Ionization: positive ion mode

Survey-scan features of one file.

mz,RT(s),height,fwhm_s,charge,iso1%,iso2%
613.088,229,7.7e1,4,-,-,-
579.096,229,5.5e1,3,-,-,-
563.102,230,6.8e1,4,-,-,-
565.109,234,2.8e3,3,1,34,9
587.093,234,1.1e2,3,1,40,-
611.114,237,1.4e3,3,1,28,8
337.039,243,4.9e2,5,-,-,-
338.049,243,7.2e1,5,-,-,-
245.181,244,7.1e1,3,-,-,-
618.016,245,6.5e1,4,-,-,-
664.027,245,5.6e1,2,-,-,-
566.115,245,2.5e3,3,1,28,6
587.091,245,2.3e2,3,-,-,-
547.105,245,2.1e2,3,-,-,-
1151.185,245,9.2e1,3,-,-,-
1129.189,245,6.6e1,2,-,-,-
340.056,247,3.0e2,3,-,-,-
729.989,247,6.9e1,3,-,-,-
449.080,249,5.8e2,3,1,25,-
587.100,251,1.8e2,5,-,-,-
565.109,251,3.5e3,4,1,35,9
547.108,251,1.5e2,3,-,-,-
595.122,254,4.2e2,3,1,39,-
236.177,256,3.3e2,4,-,-,-
617.104,258,1.1e2,4,1,37,-
595.118,259,2.5e3,3,1,32,10
648.026,259,7.4e1,2,-,-,-
649.029,259,5.9e1,3,-,-,-
481.196,261,6.0e1,3,-,-,-
760.139,264,5.9e1,4,-,-,-
757.134,265,1.7e3,3,1,41,13
779.110,265,6.7e1,4,1,47,-
625.126,266,1.9e3,3,1,36,10
787.141,266,1.6e3,3,1,41,12
482.205,266,2.1e2,3,1,31,-
647.112,266,8.7e1,3,1,29,-
809.124,266,6.0e1,3,-,-,-
535.109,268,2.2e2,3,-,-,-
480.191,269,2.2e2,3,1,29,-
482.206,271,1.4e2,3,-,-,-
